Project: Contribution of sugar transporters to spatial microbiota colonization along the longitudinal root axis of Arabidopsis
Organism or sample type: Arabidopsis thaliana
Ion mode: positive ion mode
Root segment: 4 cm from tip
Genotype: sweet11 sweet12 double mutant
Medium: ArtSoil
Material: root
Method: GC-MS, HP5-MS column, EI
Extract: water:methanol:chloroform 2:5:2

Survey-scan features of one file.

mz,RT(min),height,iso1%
106.0,23.52,1.6e3,-
187.0,23.52,1.6e3,-
243.1,23.52,1.6e3,-
372.2,23.52,1.6e3,-
352.3,23.52,1.5e3,-
241.1,23.52,1.5e3,-
123.1,23.53,2.7e3,-
132.0,23.53,1.5e3,-
257.1,23.53,2.5e3,-
394.1,23.67,2.0e3,-
232.0,23.67,1.9e3,-
393.1,23.68,4.0e3,-
321.1,23.68,2.9e3,25
450.2,23.68,2.4e3,43
271.0,23.68,1.6e3,-
361.2,23.68,2.7e3,39
169.0,23.68,1.6e3,-
218.0,23.68,2.3e3,-
205.0,23.70,3.8e3,-
266.0,23.70,1.7e3,-
87.0,23.70,1.6e3,-
399.0,23.70,2.4e3,44
219.1,23.70,1.8e3,-
431.1,23.71,1.1e4,34
369.1,23.71,1.0e4,40
415.0,23.71,6.1e3,42
505.1,23.71,5.4e3,-
401.0,23.71,5.4e3,43
325.0,23.71,3.8e3,34
279.0,23.71,3.6e3,-
403.0,23.71,2.6e3,35
417.0,23.71,2.0e3,35
503.1,23.71,1.4e4,49
267.0,23.71,1.0e4,31
339.0,23.71,3.7e3,31
145.0,23.71,2.4e3,-
489.0,23.71,1.9e3,46
475.0,23.71,1.8e3,46
460.9,23.71,1.8e3,38
577.2,23.71,1.7e3,-
506.1,23.72,2.1e3,-
280.0,23.72,2.0e3,-
70.0,23.91,1.5e3,-
195.0,23.92,3.8e3,-
156.1,23.92,2.8e3,-
234.2,23.92,1.9e3,-
80.0,23.92,1.6e3,-
71.1,23.92,1.0e4,-
85.1,23.92,9.7e3,11
177.0,23.92,8.2e3,-
215.2,23.92,6.7e3,-
158.1,23.92,4.8e3,-
199.1,23.92,4.8e3,-
201.1,23.92,4.6e3,-
110.1,23.92,2.7e3,-
92.0,23.92,2.3e3,-
200.1,23.92,2.1e3,-
101.0,23.92,2.0e3,-
176.0,23.92,1.9e3,-
113.1,23.92,1.7e3,-
124.1,23.92,1.5e3,-
109.1,23.92,1.4e4,-
105.0,23.92,1.3e4,-
69.1,23.92,1.3e4,-
149.1,23.92,1.2e4,19
93.1,23.92,1.0e4,-
213.1,23.92,9.8e3,-
91.0,23.92,9.2e3,-
173.1,23.92,8.2e3,-
123.1,23.92,7.7e3,-
203.1,23.92,7.4e3,-
111.1,23.92,7.2e3,-
146.1,23.92,7.0e3,-
67.0,23.92,6.4e3,-
157.0,23.92,6.3e3,-
175.1,23.92,6.1e3,-
189.1,23.92,5.5e3,-
165.0,23.92,4.6e3,-
132.0,23.92,4.6e3,-
115.0,23.92,4.2e3,-
144.1,23.92,4.0e3,-
108.0,23.92,3.9e3,-
99.1,23.92,3.9e3,15
354.3,23.92,3.8e3,-
171.1,23.92,3.8e3,-
174.1,23.92,3.5e3,-
205.1,23.92,3.5e3,-
118.0,23.92,3.5e3,-
214.1,23.92,3.4e3,-
274.2,23.92,3.1e3,-
241.1,23.92,2.9e3,-
196.1,23.92,2.6e3,-
233.2,23.92,2.4e3,-
172.0,23.92,2.4e3,-
181.0,23.92,2.3e3,-
139.1,23.92,2.3e3,-
216.1,23.92,2.2e3,-
211.0,23.92,1.8e3,-
289.2,23.92,1.8e3,33
153.1,23.92,1.6e3,-
163.1,23.93,1.2e4,20
160.1,23.93,1.2e4,-
275.3,23.93,1.2e4,24
143.1,23.93,1.1e4,-
120.1,23.93,9.7e3,-
97.1,23.93,8.4e3,15
471.4,23.93,8.2e3,35
155.1,23.93,6.6e3,-
137.1,23.93,5.8e3,-
329.2,23.93,5.8e3,30
125.1,23.93,4.5e3,-
197.1,23.93,4.4e3,-
106.0,23.93,4.4e3,-
259.2,23.93,4.4e3,27
162.1,23.93,4.4e3,-
151.1,23.93,4.1e3,-
187.1,23.93,4.0e3,-
245.2,23.93,3.7e3,-
261.2,23.93,3.7e3,29
229.1,23.93,3.5e3,-
227.1,23.93,3.0e3,-
302.3,23.93,2.8e3,-
228.1,23.93,2.8e3,-
82.0,23.93,2.6e3,-
273.2,23.93,2.6e3,-
116.0,23.93,2.5e3,-
367.3,23.93,2.4e3,-
231.1,23.93,2.2e3,-
182.0,23.93,2.1e3,-
178.0,23.93,2.1e3,-
141.1,23.93,2.0e3,-
183.1,23.93,1.9e3,-
128.1,23.93,1.9e3,-
142.0,23.93,1.9e3,-
190.0,23.93,1.7e3,-
186.0,23.93,1.6e3,-
202.0,23.93,1.5e3,-
217.1,23.93,1.1e4,24
83.1,23.93,7.1e3,-
117.0,23.93,6.7e3,-
134.0,23.93,5.5e3,-
303.3,23.93,4.3e3,27
185.1,23.93,4.0e3,-
247.2,23.93,3.7e3,-
156.0,23.93,3.4e3,-
136.0,23.93,3.2e3,-
287.2,23.93,2.9e3,-
169.1,23.93,2.8e3,-
368.3,23.93,2.8e3,40
235.1,23.93,2.5e3,-
288.2,23.93,2.2e3,-
89.0,23.93,2.2e3,-
395.4,23.93,2.0e3,-
154.0,23.93,1.6e3,-
104.0,23.93,1.6e3,-
61.0,23.93,1.5e3,-
179.0,23.93,3.9e3,-
94.1,23.93,2.7e3,-
484.4,23.93,1.8e3,-
89.0,24.08,1.7e3,-
218.1,24.12,1.9e3,-
156.1,24.34,2.0e3,-
296.0,24.36,2.5e3,-
295.1,24.37,6.0e3,-
415.0,24.37,1.9e3,-
370.1,24.37,1.5e3,-
431.1,24.38,2.1e3,34
297.0,24.38,1.7e3,-
369.1,24.38,3.3e3,-
355.1,24.39,1.1e4,-
357.0,24.39,2.7e3,-
429.1,24.40,6.9e3,-
430.1,24.42,3.1e3,-
67.0,24.42,1.7e3,-
503.1,24.43,2.4e3,-
121.0,24.43,1.6e3,-
356.1,24.43,4.0e3,-
82.0,24.65,1.5e3,-
403.0,24.67,1.9e3,-
417.0,24.67,1.5e3,-
341.0,24.67,1.2e4,-
324.9,24.67,2.8e3,-
369.1,24.67,7.8e3,40
145.0,24.67,2.1e3,-
399.0,24.67,2.0e3,32
416.0,24.67,1.9e3,-
271.0,24.67,1.6e3,-
219.1,24.67,1.6e3,-
280.0,24.67,1.5e3,-
431.1,24.68,7.9e3,-
342.0,24.68,5.1e3,-
205.0,24.68,3.7e3,-
505.1,24.68,3.5e3,41
401.0,24.68,4.2e3,38
279.1,24.68,2.6e3,-
284.0,24.68,2.1e3,-
503.1,24.68,9.1e3,53
361.2,24.68,8.4e3,35
415.0,24.68,4.5e3,-
343.0,24.68,4.0e3,38
339.0,24.68,1.8e3,-
451.2,24.68,1.7e3,39
169.0,24.68,1.7e3,-
217.1,24.69,6.3e3,-
204.0,24.69,3.8e3,-
129.0,24.69,2.8e3,-
432.0,24.69,2.5e3,43
437.2,24.69,2.0e3,40
218.0,24.69,1.7e3,-
156.0,24.74,1.9e3,-
88.9,24.91,1.7e3,-
85.0,24.95,2.2e3,-
237.0,24.95,1.5e3,-
219.0,24.95,3.5e3,26
236.0,24.95,3.4e3,-
238.1,24.95,1.9e3,-
179.0,24.96,4.2e3,-
71.1,24.96,2.5e3,-
488.3,24.96,2.3e3,-
156.1,25.04,1.9e3,-
156.0,25.11,2.1e3,-
126.0,25.15,1.6e3,-
133.9,25.51,2.0e3,-
157.9,25.56,1.6e3,-
295.1,25.59,2.8e3,-
369.1,25.59,2.0e3,35
155.9,25.62,1.6e3,-
156.0,25.82,1.6e3,-
324.9,25.83,2.0e3,-
342.0,25.84,3.5e3,-
297.0,25.84,2.2e3,28
279.0,25.84,1.9e3,-
416.0,25.84,1.5e3,-
296.1,25.84,3.5e3,-
504.1,25.84,3.3e3,-
430.1,25.85,7.6e3,-
369.1,25.85,5.5e3,35
431.1,25.85,4.7e3,34
505.1,25.85,2.3e3,-
295.1,25.85,9.6e3,-
415.0,25.85,3.2e3,-
401.0,25.85,2.8e3,-
358.0,25.85,1.9e3,-
371.0,25.85,1.8e3,29
341.0,25.85,9.9e3,-
503.1,25.85,6.2e3,-
155.9,25.85,1.9e3,-
403.0,25.85,1.8e3,-
145.0,25.85,1.6e3,-
316.2,25.94,5.6e3,-
175.1,25.94,2.7e3,-
96.9,25.96,3.0e3,-
95.0,26.25,1.5e3,-
96.9,26.38,2.8e3,-
156.1,26.45,1.5e3,-
156.0,26.46,2.0e3,-
96.9,26.64,2.8e3,-
133.9,26.64,2.0e3,-
183.1,26.69,1.7e3,16
97.1,26.72,2.3e3,-
